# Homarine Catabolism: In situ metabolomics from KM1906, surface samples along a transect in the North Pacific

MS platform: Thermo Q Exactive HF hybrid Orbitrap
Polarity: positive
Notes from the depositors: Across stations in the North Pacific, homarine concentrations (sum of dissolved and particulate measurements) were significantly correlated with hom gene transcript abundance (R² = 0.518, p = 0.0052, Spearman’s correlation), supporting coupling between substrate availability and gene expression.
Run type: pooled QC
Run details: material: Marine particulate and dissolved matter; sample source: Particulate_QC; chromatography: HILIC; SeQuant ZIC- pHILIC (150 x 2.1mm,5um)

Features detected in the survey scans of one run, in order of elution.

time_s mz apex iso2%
281 112.087 2.9e4 -
282 141.113 6.2e4 -
282 184.064 4.7e4 -
282 60.058 4.1e4 -
282 109.076 3.4e4 -
283 73.077 6.4e4 -
283 144.066 3.9e4 -
283 425.267 3.4e4 -
284 182.109 3.7e4 -
284 219.048 3.3e4 -
285 119.036 1.1e5 -
285 653.140 5.9e4 -
286 243.207 4.0e4 -
286 151.092 3.7e4 -
287 188.128 3.9e4 -
288 96.045 1.2e5 -
288 227.286 4.7e4 -
288 347.150 4.1e4 -
288 384.978 3.1e4 -
289 160.023 3.1e4 -
290 141.113 6.7e4 -
290 244.264 4.0e4 -
290 397.166 3.3e4 -
291 135.097 6.7e4 -
291 521.097 6.7e4 -
291 493.328 3.8e4 -
291 177.088 3.7e4 -
291 182.081 3.2e4 -
291 175.108 3.0e4 -
291 340.348 2.9e4 -
292 205.118 4.7e4 -
292 444.096 4.6e4 -
292 122.547 3.2e4 -
292 103.051 3.1e4 -
293 167.090 2.0e5 -
293 94.547 4.9e4 -
294 104.037 3.3e4 -
294 202.144 3.1e4 -
295 237.091 3.4e4 -
295 127.125 3.2e4 -
295 354.337 3.0e4 -
296 103.055 1.8e5 -
296 200.049 4.3e4 -
296 262.144 3.3e4 -
297 198.080 6.7e4 -
297 319.100 3.2e4 -
298 314.145 5.9e4 -
299 227.283 3.7e4 -
299 131.049 3.0e4 -
300 342.176 8.8e4 -
300 95.050 6.1e4 -
300 234.185 3.7e4 -
300 229.199 3.5e4 -
300 257.153 3.5e4 -
300 201.018 3.2e4 -
300 211.108 3.1e4 -
300 291.105 2.9e4 -
301 128.131 1.3e5 -
301 317.182 3.6e4 -
301 129.066 3.2e4 -
302 180.102 3.0e4 -
303 416.067 5.6e4 -
303 590.064 3.1e4 -
304 90.092 2.3e5 -
304 174.113 9.4e4 -
306 174.137 2.0e5 -
307 114.067 1.5e5 -
307 152.057 7.0e4 -
308 126.066 2.1e5 -
308 127.073 6.2e4 -
310 112.062 2.3e5 -
310 96.056 8.2e4 -
310 107.061 4.8e4 -
310 368.098 4.1e4 -
310 70.041 4.0e4 -
310 139.050 3.3e4 -
310 84.056 3.2e4 -
311 120.056 5.0e4 -
311 85.051 4.5e4 -
312 397.166 3.3e4 -
312 108.081 3.2e4 -
313 286.117 3.4e4 -
314 123.055 3.4e4 -
314 140.959 3.2e4 -
314 373.281 3.0e4 -
316 143.084 1.1e5 -
316 172.170 3.6e4 -
317 75.056 1.8e5 -
317 242.114 6.4e4 -
317 94.546 6.1e4 -
317 190.050 4.8e4 -
317 318.112 3.5e4 -
317 112.087 3.0e4 -
318 246.145 1.6e5 -
318 334.310 3.6e4 -
318 198.099 3.5e4 -
318 142.004 3.4e4 -
318 310.129 3.3e4 -
318 202.107 3.0e4 -
319 278.117 9.7e4 -
